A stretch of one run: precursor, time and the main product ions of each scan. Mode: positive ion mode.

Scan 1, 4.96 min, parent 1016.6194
462.2688=16; 464.2849=100
465.2857=30; 466.2866=8
480.2776=13; 482.2943=62
483.2962=23; 484.2982=8
498.2891=12; 500.3007=14
516.2897=7; 517.3383=11
522.2930=15; 999.6127=6

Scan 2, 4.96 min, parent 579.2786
109.1035=6; 147.1225=5
159.1167=5; 184.0761=7
309.0930=5; 520.2405=25
521.2468=6; 538.2518=76
539.2557=27; 540.2405=8
556.1533=5; 556.2603=100
557.2635=45; 558.2618=19

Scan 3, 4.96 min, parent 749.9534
464.2825=100; 465.2856=29
466.2848=10; 482.2923=35
483.2956=12; 484.2953=3
500.3000=5

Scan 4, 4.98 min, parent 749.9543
462.2698=2; 464.2826=100
465.2851=30; 466.2851=8
467.2854=3; 482.2952=31
483.2988=11; 500.3055=6

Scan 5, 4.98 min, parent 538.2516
148.0028=5; 162.1347=2
163.9795=2; 217.1265=2
217.1676=2; 502.2240=7
518.2008=4; 520.2462=12
521.2039=5; 521.2440=7
522.3248=2; 536.2271=11
538.2502=100

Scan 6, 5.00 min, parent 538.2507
126.0208=4; 128.1167=3
148.0087=3; 163.1509=3
464.2707=5; 502.1721=4
502.2299=16; 503.2286=5
518.2073=4; 520.2433=26
521.2374=6; 522.2320=4
536.2400=10; 538.2531=100

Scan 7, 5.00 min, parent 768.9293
129.1007=6; 230.0892=6
304.2629=6; 464.2266=12
464.2837=100; 465.2887=51
466.2822=11; 480.2790=14
482.2955=26; 483.2816=9
500.3094=15; 501.3128=12
522.2778=12; 536.2361=6

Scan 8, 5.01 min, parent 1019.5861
464.2803=69; 465.2814=21
482.2216=13; 482.2872=100
483.2967=46; 498.2873=15
500.3061=88; 501.3062=34
516.2993=30; 517.3250=28
522.2873=55; 999.5961=39
1000.5967=22; 1000.6443=25

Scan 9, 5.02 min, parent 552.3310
95.0396=3; 104.1071=33
124.9967=7; 184.0742=100
185.0746=8; 258.1115=5
269.1922=4; 502.1722=3
503.1728=4; 518.1412=4
518.2004=15; 534.1986=3
534.3187=4; 536.2121=6

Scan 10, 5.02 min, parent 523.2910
148.0045=100; 149.1307=5
149.9985=15; 157.0594=5
184.0750=7; 185.0993=5
224.0027=5; 340.2822=5
486.1775=6; 486.2697=45
487.2748=21; 488.2755=9
504.2962=5; 505.2809=7

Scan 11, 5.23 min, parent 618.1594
287.9447=7; 351.9676=13
393.9743=20; 413.9842=11
415.9719=12; 455.9926=11
457.9902=9; 475.9933=22
477.9940=36; 540.0098=100
558.0203=32; 559.1471=22
560.1620=11; 618.1599=67

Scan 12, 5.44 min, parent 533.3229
104.1068=23; 109.1020=3
126.0231=4; 184.0733=100
185.0798=4; 189.1613=4
209.1337=4; 213.1670=5
337.2512=3; 338.2583=5
355.2676=4; 462.2661=16
480.2741=4; 518.3310=3

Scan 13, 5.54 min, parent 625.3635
289.9473=2; 351.9586=3
393.9718=2; 413.9807=4
415.9720=2; 455.9930=3
475.9890=4; 477.9918=9
540.0045=15; 541.0070=4
558.0247=4; 622.0301=100
623.0334=36

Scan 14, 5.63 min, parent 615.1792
162.1380=3; 165.0959=3
200.1463=2; 227.0738=2
257.1524=2; 291.1815=2
429.1522=2; 532.2336=2
550.2485=3; 555.2587=2
556.1689=9; 557.1782=5
570.2245=2; 615.1807=100

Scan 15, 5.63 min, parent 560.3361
104.1064=18; 121.0979=5
125.0049=4; 148.0019=16
175.1523=5; 184.0723=100
185.0722=4; 201.1613=5
351.3040=6; 379.2964=10
380.3035=5; 504.3057=6
526.2916=13; 542.3119=5

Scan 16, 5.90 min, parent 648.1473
199.1536=6; 445.8555=5
542.1376=10; 589.0297=8
589.1350=25; 590.1387=14
591.1346=8; 600.1426=6
615.1691=73; 616.1729=30
617.1727=12; 633.1322=6
646.1608=11; 648.1514=100

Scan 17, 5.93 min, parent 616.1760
498.1481=3; 499.1562=1
543.1468=2; 555.1671=3
557.1635=51; 558.1663=21
559.1691=4; 614.1860=7
616.1771=100

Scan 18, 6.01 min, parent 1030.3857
187.1083=5; 437.1940=15
474.2727=4; 614.1745=7
616.1791=100; 617.1770=41
618.1899=10; 818.3548=5

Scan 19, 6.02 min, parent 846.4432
93.0544=3; 119.0862=100
120.0936=9; 129.0501=6
135.0810=13; 147.0654=7
229.1268=4; 281.1362=27
282.1364=4; 312.1394=3
415.2128=60; 416.2098=17
417.2293=4; 437.1915=20

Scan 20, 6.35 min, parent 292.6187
117.0660=21; 121.0383=20
121.0649=81; 149.1349=22
151.1089=62; 154.9399=32
164.1231=23; 172.9529=28
190.9629=100; 192.9608=54
202.1038=31; 210.9651=48
228.9772=40; 277.0324=22

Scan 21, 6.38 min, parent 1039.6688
86.0949=2; 104.1069=3
184.0737=100; 185.0758=6
502.3256=2; 520.3374=84
521.2618=3; 521.3466=24
522.3467=6; 542.3220=7
543.3258=3; 545.3240=3
566.3132=6; 1039.6720=11

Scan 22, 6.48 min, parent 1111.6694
104.1046=45; 184.0697=23
520.3336=21; 526.3251=6
542.3193=43; 543.3209=9
544.3365=100; 545.3369=44
566.3185=28; 568.3395=89
569.3456=41; 590.3220=11
591.3307=6; 1111.6819=31

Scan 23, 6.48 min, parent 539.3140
86.0962=6; 104.1058=93
105.1090=10; 146.9828=6
184.0736=45; 240.0961=6
337.2749=11; 473.1914=11
483.1697=4; 483.2481=100
484.2555=10; 502.3187=8
509.7764=4; 526.3361=4

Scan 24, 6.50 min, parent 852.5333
86.0957=3; 104.1050=33
179.1059=3; 184.0745=13
341.0861=3; 431.1273=3
483.2005=3; 483.2464=33
484.2545=11; 542.3201=100
543.2797=6; 543.3290=25
544.3410=13; 566.3157=3

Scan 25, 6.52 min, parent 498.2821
81.0727=4; 88.0369=10
95.0855=7; 98.9826=36
109.0984=11; 155.0068=18
173.0226=7; 184.0785=9
186.0133=7; 239.2345=13
281.2623=4; 313.2726=100
314.2767=34; 326.2676=18

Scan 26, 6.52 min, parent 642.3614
110.0613=8; 140.0697=12
145.1033=6; 151.0741=47
152.0698=14; 155.0043=7
175.0765=14; 178.0481=7
294.0726=8; 333.2111=19
339.2863=100; 340.2949=33
341.2963=7; 558.3245=12

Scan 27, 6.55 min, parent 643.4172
122.0543=2; 151.0760=27
153.1575=3; 188.0908=4
291.0755=4; 293.2123=3
333.2013=100; 334.2063=24
335.2104=7; 339.2910=4
367.1770=2; 401.1290=5
480.2993=2; 545.3571=2

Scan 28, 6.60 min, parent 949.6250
104.1090=7; 146.9793=4
184.0730=100; 389.7268=3
454.2869=4; 455.3088=4
496.2636=5; 496.3419=62
497.3434=18; 498.3465=4
518.3426=3; 874.4458=3

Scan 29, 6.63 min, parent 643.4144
93.0742=5; 104.1058=9
137.1282=5; 151.0850=5
165.0888=5; 184.0740=16
333.2050=100; 334.2036=13
334.2375=5; 339.2889=14
345.1008=6; 415.2296=5
465.2670=5; 545.2139=5

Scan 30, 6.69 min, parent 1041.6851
104.1064=18; 184.0723=16
478.3262=4; 496.3381=100
497.3409=32; 498.3394=5
518.3199=5; 528.3447=3
546.3538=84; 547.3560=26
548.3585=6; 599.4360=4
600.4409=2; 1041.6857=36

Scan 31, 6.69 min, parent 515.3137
104.1064=100; 105.1089=5
146.9813=5; 184.0721=6
240.0980=6; 313.2728=17
314.2694=4; 449.1950=4
459.2485=91; 460.2495=6
478.2614=4; 478.3272=17
479.3338=5; 515.3145=6

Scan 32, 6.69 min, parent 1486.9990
104.1069=4; 496.3376=15
497.3517=5; 599.4528=5
991.6666=100; 992.6760=60
993.5623=8; 993.6138=9
993.6746=18; 1486.9869=39

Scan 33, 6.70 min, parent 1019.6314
104.1068=14; 184.0732=10
496.3387=100; 497.3425=28
498.3435=5; 518.3165=3
519.3200=3; 520.3332=6
521.3378=5; 1015.6640=2

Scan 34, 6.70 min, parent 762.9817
86.0927=5; 104.1068=100
105.1099=9; 184.0718=8
459.2548=4; 478.3214=4
496.3607=6; 515.3190=3
518.3217=20; 519.3105=6
759.3995=2; 762.9810=12

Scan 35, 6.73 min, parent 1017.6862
104.1064=16; 184.0719=100
185.0761=8; 478.3266=5
496.3376=91; 497.3482=12
498.3396=4; 518.3192=15
519.3337=5; 520.3387=10
522.3532=39; 523.3564=14
542.3159=5; 1017.6782=20

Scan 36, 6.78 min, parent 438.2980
98.9822=11; 105.0609=4
109.1019=4; 155.0083=16
184.0789=4; 233.0190=4
242.0533=4; 266.2404=4
266.2854=100; 267.2881=13
274.0198=4; 284.2934=27
285.2966=7; 351.2486=5

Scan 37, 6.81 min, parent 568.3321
85.1034=4; 104.1059=7
107.0889=5; 146.9808=10
161.0547=5; 184.0735=100
185.0708=5; 189.0788=5
206.1624=5; 211.0650=4
357.2217=4; 478.2514=5
509.2704=12; 568.3382=9

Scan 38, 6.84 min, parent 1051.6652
104.1056=18; 184.0759=5
186.0739=2; 485.2675=2
504.3304=3; 522.2642=3
522.3539=100; 523.3580=35
524.3594=8; 525.3640=5
544.3378=18; 545.3431=9
625.4508=2; 1043.7073=8

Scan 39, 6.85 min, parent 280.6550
86.0970=11; 104.1057=33
112.9926=15; 124.9999=11
149.0103=13; 162.9467=15
163.0169=9; 184.0733=100
190.9674=9; 192.9586=13
198.9671=15; 210.9675=12
216.9770=18; 228.9772=10

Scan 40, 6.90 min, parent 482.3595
86.0974=14; 104.1061=59
105.1000=5; 124.9989=40
126.0003=6; 177.1320=5
184.0739=100; 258.7970=6
267.2133=5; 293.8148=5
421.2635=6; 482.3585=9

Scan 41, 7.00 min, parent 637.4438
149.1442=2; 151.0777=2
184.0709=51; 185.0832=3
219.1341=3; 317.2085=100
318.2103=25; 319.2197=9
325.2100=7; 341.2051=7
342.2128=2; 343.2245=36
344.2226=5; 345.2321=2

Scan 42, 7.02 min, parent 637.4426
167.1047=2; 179.0714=2
184.0733=41; 185.0762=4
317.2074=100; 318.2095=22
319.2193=2; 326.2209=3
341.2106=14; 343.2205=14
344.2305=5

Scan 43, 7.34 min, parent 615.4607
104.1054=10; 109.0938=4
184.0739=10; 223.0085=4
319.2242=100; 320.2230=16
321.2303=12; 341.3019=4

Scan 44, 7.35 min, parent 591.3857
104.1060=9; 151.0436=6
151.0750=100; 152.0800=16
175.0750=24; 184.0707=22
191.1062=32; 192.1068=6
205.1019=6; 216.0763=7
217.0866=12; 247.0980=6
291.0858=7; 480.3539=9

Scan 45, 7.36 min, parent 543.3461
86.0973=9; 104.1064=84
105.1080=5; 146.9841=5
184.0728=10; 240.0967=4
314.0667=3; 341.2429=2
341.3030=13; 342.3012=3
487.2789=100; 488.2775=7
506.2883=5; 506.3601=9

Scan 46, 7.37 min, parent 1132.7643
104.1071=17; 184.0724=11
524.3720=100; 525.3258=4
525.3719=40; 526.3729=8
546.3604=4; 547.3557=4
1048.6433=2

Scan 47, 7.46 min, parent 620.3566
184.0723=61; 269.9360=11
331.9490=16; 393.9691=24
413.9724=22; 415.9719=26
455.9886=16; 475.9994=29
477.9900=47; 478.9930=10
479.3308=11; 540.0081=100
541.0048=11; 558.0146=47

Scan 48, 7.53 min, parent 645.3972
165.0902=12; 166.0926=6
184.0337=2; 184.0742=100
185.0729=6; 187.0741=3
199.0164=10; 263.1246=2
451.3504=4; 469.3649=67
470.3650=15; 471.3699=3
628.3842=3; 645.4016=5

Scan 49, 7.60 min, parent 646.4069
86.0844=5; 159.1158=6
172.1013=7; 184.0719=100
184.1096=7; 185.0712=16
189.0878=6; 207.9962=5
319.2215=10; 380.8568=6
461.3226=9; 503.3817=9
509.3883=6

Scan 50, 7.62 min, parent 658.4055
86.0890=4; 112.0013=4
146.9792=5; 184.0729=100
185.0785=5; 262.0762=4
356.0247=4; 398.0670=4
459.2612=3; 475.3395=12
478.3584=4; 501.3390=4
507.2901=4; 658.3995=11

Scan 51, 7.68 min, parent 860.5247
133.0981=5; 146.9861=6
173.1323=5; 180.0159=6
184.0725=100; 185.0786=15
201.0947=7; 262.0806=5
266.7848=5; 384.6976=6
551.1494=6; 844.5474=7
849.3985=5; 860.5236=15

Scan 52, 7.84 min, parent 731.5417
104.1034=8; 146.9814=9
184.0432=6; 184.0738=35
279.1114=4; 341.1705=11
342.1757=7; 357.8889=5
377.1968=5; 377.2658=100
378.2697=38; 510.3063=5
613.3426=6; 672.4213=7

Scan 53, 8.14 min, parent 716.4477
86.0942=18; 146.9819=30
184.0721=100; 185.0768=8
384.1712=10; 531.3633=44
532.3679=12; 533.3789=34
534.3766=27; 655.3583=12
657.3703=32; 658.3844=11
714.4197=11; 716.4389=21

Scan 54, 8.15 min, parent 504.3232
263.0467=16; 319.1033=33
320.1160=9; 341.2945=4
369.0982=4; 375.1085=4
375.1738=100; 376.1723=21
431.2375=28; 432.2470=6
433.2555=7; 487.2996=7

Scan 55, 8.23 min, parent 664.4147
184.0732=100; 185.0779=5
229.0328=2; 248.0510=2
265.0572=2; 357.1488=5
358.1712=8; 359.1677=70
360.1697=16; 361.1689=4
622.0265=4; 664.4108=2

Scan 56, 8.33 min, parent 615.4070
184.0695=3; 189.0044=4
227.0398=3; 255.0681=4
331.1385=4; 332.1493=3
333.1500=15; 334.1700=7
335.1637=100; 336.1667=31
337.1643=5; 351.1536=7
352.1690=6; 353.1768=8

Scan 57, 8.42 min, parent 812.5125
158.0762=5; 173.1239=5
184.0722=100; 185.0761=14
186.0733=6; 265.1693=6
317.2162=5; 339.2983=9
490.7035=6; 503.3746=5
611.4236=6; 712.4374=5
808.5700=12; 812.5211=7

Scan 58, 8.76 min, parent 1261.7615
186.0732=7; 204.0878=13
366.0984=5; 366.1380=100
367.1423=14; 368.1281=5
572.5317=4; 858.6057=4

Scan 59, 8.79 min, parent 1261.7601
86.0637=5; 138.0547=6
187.0776=4; 204.0853=14
366.1410=100; 367.1405=17
572.5472=7; 875.4789=4

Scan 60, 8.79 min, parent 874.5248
86.0914=7; 184.0386=5
184.0732=100; 185.0768=9
252.0822=5; 440.6888=5
533.3633=5; 691.4754=5
815.4487=19; 816.4454=6
816.4684=8; 817.4579=9
872.5691=5; 874.5248=21

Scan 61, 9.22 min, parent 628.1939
167.0540=18; 223.0642=67
224.0667=17; 225.0422=39
281.0508=13; 285.0077=68
286.0101=15; 299.0618=81
300.0636=16; 355.0707=100
356.0720=26; 357.0651=19
359.0289=34; 371.0989=14

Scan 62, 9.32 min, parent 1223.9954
423.3215=100; 424.3243=28
425.3278=7; 441.3311=25
442.3378=4; 823.6593=18
824.6630=13

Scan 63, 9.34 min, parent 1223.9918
423.3220=100; 424.3256=29
425.3286=4; 441.3314=21
442.3372=8; 823.6569=16
824.6605=10

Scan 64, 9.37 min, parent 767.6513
178.9995=6; 184.0766=14
355.0637=5; 367.3186=100
368.3179=17; 369.3274=5
375.1682=5; 670.5366=5

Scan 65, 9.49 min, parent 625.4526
125.9902=4; 141.0163=8
165.0922=53; 199.0233=5
413.9812=5; 415.9737=6
431.3920=4; 432.3944=4
449.3407=5; 540.0093=16
540.9966=6; 621.9387=5
622.0303=100; 623.0330=38

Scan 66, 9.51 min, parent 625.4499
104.9912=3; 141.0194=5
165.0902=34; 166.0924=4
285.0077=4; 393.9714=4
431.3816=6; 455.9915=4
477.9865=8; 540.0078=16
541.0155=9; 558.0256=4
622.0305=100; 623.0352=33

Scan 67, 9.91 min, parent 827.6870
184.0750=11; 215.1803=5
425.3355=100; 426.2886=5
426.3396=35; 427.3482=7
810.5292=5

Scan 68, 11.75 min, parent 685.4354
552.3223=7; 685.4340=100

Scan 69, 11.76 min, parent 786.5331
124.0880=100; 125.0712=6
125.0939=6; 495.2644=10
496.2705=8; 551.3286=10
552.3223=7; 553.4193=6
607.3817=18; 608.4229=6
663.4590=12; 664.4616=9
665.5082=8; 668.5923=6

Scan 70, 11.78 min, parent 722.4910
439.2062=10; 495.2077=8
495.2667=50; 496.2669=12
551.3311=100; 552.3327=34
553.3285=7; 607.3907=98
608.3929=28; 609.4092=8
663.4524=50; 664.4546=20
665.4736=11; 685.4395=58

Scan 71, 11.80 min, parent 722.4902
439.2003=11; 495.2649=77
496.2711=18; 497.2776=4
551.3287=100; 552.3304=36
553.3351=6; 607.3920=66
608.3951=31; 609.4012=10
663.4539=38; 664.4575=19
665.4683=6; 685.4348=54

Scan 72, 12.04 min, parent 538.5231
83.0509=6; 175.0363=5
252.2628=9; 253.2724=10
264.2672=100; 265.2665=17
266.2856=9; 282.2734=22
283.0322=5; 283.2867=9
285.0090=7; 536.5726=6

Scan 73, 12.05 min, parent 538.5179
109.0995=5; 175.0160=5
190.0554=3; 204.0005=3
225.0430=3; 252.2707=16
256.2556=4; 264.2656=100
265.2664=21; 281.3112=3
282.2473=3; 282.2838=17
283.2667=6; 352.9584=4

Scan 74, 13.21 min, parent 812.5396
86.0942=6; 184.0731=100
185.0781=10; 206.8875=6
218.9189=6; 242.8415=7
382.9412=5; 629.4728=32
630.4713=12; 753.4728=34
754.4857=11; 756.4826=6
804.5994=5; 810.2405=6

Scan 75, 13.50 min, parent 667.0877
165.0720=6; 214.0386=4
266.8977=5; 278.9109=5
292.9287=5; 304.9566=4
367.0272=4; 406.2867=6
477.9927=4; 540.0029=12
622.0247=100; 623.0294=17
623.0755=8; 624.0208=4

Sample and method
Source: Mus musculus
Acquired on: maXis
Study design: Blood samples from antibiotic-treated mice were profiled by mass spectrometry.
Method: maXis qTOF
Material: blood
Data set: Antibiotic Mice blood 2.11.19
Keywords: antibiotics
